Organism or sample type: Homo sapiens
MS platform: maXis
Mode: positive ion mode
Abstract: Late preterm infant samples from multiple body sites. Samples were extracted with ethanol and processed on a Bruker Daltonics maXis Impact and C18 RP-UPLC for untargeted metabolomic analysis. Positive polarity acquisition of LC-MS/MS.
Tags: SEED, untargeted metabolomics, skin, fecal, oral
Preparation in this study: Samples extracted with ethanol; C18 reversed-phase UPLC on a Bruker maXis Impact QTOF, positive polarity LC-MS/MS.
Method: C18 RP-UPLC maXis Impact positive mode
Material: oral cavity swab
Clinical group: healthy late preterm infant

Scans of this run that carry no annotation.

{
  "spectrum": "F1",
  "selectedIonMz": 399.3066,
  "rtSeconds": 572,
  "peak_list": [[399.3094, 100], [397.4572, 5], [397.2962, 7], [396.4575, 6], [133.9758, 8], [131.9747, 6], [118.9646, 6], [117.9593, 9], [116.9734, 7], [115.9656, 15]]
}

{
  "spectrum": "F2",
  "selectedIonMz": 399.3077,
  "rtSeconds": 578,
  "peak_list": [[399.3093, 100], [397.4591, 5], [396.4558, 7], [247.9301, 6], [151.9835, 5], [149.9858, 5], [133.9749, 6], [117.9606, 7], [116.9721, 6], [115.9640, 14]]
}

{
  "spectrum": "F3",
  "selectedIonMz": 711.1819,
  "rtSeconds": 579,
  "peak_list": [[679.4578, 6], [621.4124, 8], [563.3621, 8], [447.2897, 11], [367.1404, 18], [366.1388, 71], [366.0840, 5], [365.1370, 100], [337.1058, 10], [331.2042, 5], [233.1749, 10], [215.1426, 5], [186.1236, 8], [175.1342, 33], [166.1276, 10], [157.1240, 8], [137.1065, 8], [118.0965, 6], [117.0908, 32], [108.0875, 27], [99.0836, 9]]
}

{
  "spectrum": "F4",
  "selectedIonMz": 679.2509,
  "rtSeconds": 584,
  "peak_list": [[366.1385, 22], [365.1352, 100], [338.1067, 11], [337.1037, 50]]
}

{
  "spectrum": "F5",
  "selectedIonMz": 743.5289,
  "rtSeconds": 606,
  "peak_list": [[738.5043, 59], [737.4935, 50], [679.4641, 82], [621.4158, 76], [612.4180, 34], [583.8917, 38], [583.4020, 37], [564.3815, 39], [563.3721, 44], [554.3748, 52], [525.8513, 44], [525.3483, 62], [506.3451, 26], [505.3322, 61], [496.8256, 52], [496.3253, 73], [467.8131, 35], [467.3109, 89], [447.2932, 96], [438.7897, 57], [438.2923, 100], [409.2652, 78], [389.2512, 63], [380.2466, 40], [351.7222, 27], [302.2100, 47], [233.1773, 35], [215.1454, 37], [186.1243, 27], [184.0699, 55], [175.1344, 54], [157.1241, 47], [157.1041, 39], [117.0915, 91], [115.0776, 32], [87.0465, 29]]
}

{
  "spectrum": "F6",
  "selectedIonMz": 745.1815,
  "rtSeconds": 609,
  "peak_list": [[745.1819, 100], [738.5043, 5], [737.5004, 8], [680.4604, 4], [679.4551, 4], [622.4201, 3], [621.4277, 6], [612.9208, 3], [583.8956, 3], [583.3991, 2], [563.3766, 8], [554.3688, 6], [525.8546, 4], [525.3553, 5], [505.3343, 8], [496.8332, 4], [496.3274, 7], [495.8239, 3], [467.8169, 6], [467.3091, 13], [447.2925, 7], [438.7923, 2], [438.2900, 7], [409.2647, 11], [389.2505, 5], [380.7457, 3], [380.2423, 3], [371.2397, 3], [351.2198, 6], [313.2067, 2], [233.1729, 3], [186.1239, 6], [175.1341, 8], [157.1232, 3], [117.0916, 7], [99.0819, 3]]
}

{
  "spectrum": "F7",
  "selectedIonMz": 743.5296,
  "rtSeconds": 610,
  "peak_list": [[738.5055, 36], [737.5056, 75], [680.4542, 30], [679.4587, 60], [621.4202, 59], [583.3850, 25], [563.3793, 70], [554.8837, 35], [554.3803, 32], [525.8483, 36], [525.3503, 73], [516.3417, 26], [505.3414, 58], [496.3315, 83], [467.8102, 38], [467.3073, 60], [447.2879, 59], [438.7929, 42], [438.2911, 97], [410.2699, 31], [409.7668, 44], [409.2667, 43], [389.2503, 100], [380.2460, 44], [371.2405, 25], [351.2274, 33], [313.2024, 43], [261.1352, 31], [233.1733, 28], [215.1547, 30], [186.1251, 49], [175.1327, 53], [159.1418, 31], [117.0908, 49], [108.0860, 25], [99.0821, 39]]
}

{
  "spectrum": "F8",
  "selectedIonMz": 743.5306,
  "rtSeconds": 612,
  "peak_list": [[737.4977, 72], [680.4696, 24], [679.4642, 38], [621.4196, 56], [612.4122, 24], [583.8950, 23], [583.3922, 37], [563.3762, 58], [554.8740, 35], [554.3770, 49], [525.8505, 25], [525.3513, 43], [506.3402, 33], [505.3337, 56], [496.3314, 54], [467.8076, 41], [467.3086, 66], [447.2921, 57], [439.2916, 30], [438.2886, 100], [409.7646, 35], [409.2700, 67], [389.2507, 36], [380.2511, 52], [351.2265, 32], [244.1666, 31], [233.1764, 35], [215.1459, 27], [203.0950, 24], [186.1245, 57], [184.0736, 26], [175.1322, 59], [157.1167, 25], [117.0908, 70], [115.0760, 22], [99.0807, 39]]
}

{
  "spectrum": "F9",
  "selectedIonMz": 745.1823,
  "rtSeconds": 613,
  "peak_list": [[745.1812, 100], [738.5067, 4], [737.5068, 11], [680.4647, 4], [679.4602, 10], [622.4209, 3], [621.4244, 5], [612.4170, 3], [583.3922, 6], [563.3803, 8], [554.8769, 3], [554.3729, 9], [525.8588, 3], [525.3513, 5], [506.3383, 3], [505.3307, 5], [496.8344, 4], [496.3301, 7], [467.8094, 6], [467.3109, 8], [448.2953, 3], [447.2885, 11], [438.7897, 7], [438.2874, 12], [409.2661, 8], [389.2515, 8], [380.2441, 6], [371.2418, 3], [313.2009, 6], [233.1754, 5], [186.1237, 8], [184.0733, 3], [175.1295, 4], [157.1245, 5], [117.0911, 9], [99.0812, 6]]
}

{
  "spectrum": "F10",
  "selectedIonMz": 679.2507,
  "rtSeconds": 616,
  "peak_list": [[366.1389, 20], [365.1356, 100], [338.1070, 11], [337.1042, 44]]
}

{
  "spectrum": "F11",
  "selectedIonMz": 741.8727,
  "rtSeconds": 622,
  "peak_list": [[738.5013, 33], [737.5001, 52], [679.4587, 93], [622.4170, 32], [621.4188, 31], [613.4151, 27], [612.4131, 39], [583.8920, 31], [583.3854, 29], [563.3754, 29], [525.8587, 28], [525.3548, 76], [505.3346, 68], [496.8311, 60], [496.3287, 80], [467.8105, 60], [467.3050, 56], [447.2924, 66], [439.2906, 38], [438.7975, 33], [438.2887, 72], [409.7696, 45], [409.2643, 91], [389.2498, 87], [380.2477, 40], [351.2209, 31], [255.1585, 26], [233.1745, 43], [215.1451, 26], [186.1218, 39], [175.1347, 65], [157.1042, 44], [117.0910, 100], [108.0876, 35], [99.0814, 60], [87.0446, 46]]
}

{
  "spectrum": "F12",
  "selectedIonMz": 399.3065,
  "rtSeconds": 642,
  "peak_list": [[399.3069, 100], [133.9777, 6], [118.9697, 4], [117.9625, 5], [116.9760, 4], [115.9646, 10]]
}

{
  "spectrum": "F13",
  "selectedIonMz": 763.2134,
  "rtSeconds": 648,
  "peak_list": [[737.5028, 72], [679.4628, 69], [621.4222, 83], [564.3715, 31], [563.3761, 63], [525.8657, 33], [525.3541, 39], [524.3367, 31], [505.3270, 80], [496.3366, 75], [467.8167, 54], [467.3069, 82], [447.2948, 93], [438.7911, 40], [438.2918, 42], [409.2720, 35], [389.2512, 47], [380.2490, 89], [302.2095, 31], [261.1355, 47], [249.0618, 35], [232.1120, 57], [186.1278, 44], [175.1312, 62], [174.0708, 45], [157.1036, 55], [117.0924, 100], [115.0788, 32], [99.0814, 55]]
}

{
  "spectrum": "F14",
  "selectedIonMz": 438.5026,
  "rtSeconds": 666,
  "peak_list": [[438.5039, 100], [438.4237, 5]]
}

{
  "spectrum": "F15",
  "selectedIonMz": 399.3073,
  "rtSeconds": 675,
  "peak_list": [[399.3081, 100], [133.9715, 3], [118.9662, 3], [117.9590, 6], [116.9718, 6], [115.9659, 11]]
}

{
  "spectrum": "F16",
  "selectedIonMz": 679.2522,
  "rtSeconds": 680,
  "peak_list": [[366.1405, 24], [365.1365, 100], [338.1068, 9], [337.1045, 56]]
}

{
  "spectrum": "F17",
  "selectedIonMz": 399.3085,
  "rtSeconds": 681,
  "peak_list": [[399.3076, 100], [352.6796, 6], [331.9566, 4], [324.6524, 4], [248.0702, 4], [247.9358, 3], [135.9697, 3], [133.9730, 5], [126.9674, 4], [118.9662, 4], [117.9612, 7], [116.9725, 10], [115.9642, 13]]
}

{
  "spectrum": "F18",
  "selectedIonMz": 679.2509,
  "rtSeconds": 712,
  "peak_list": [[366.1396, 22], [365.1363, 100], [338.1107, 8], [337.1044, 36]]
}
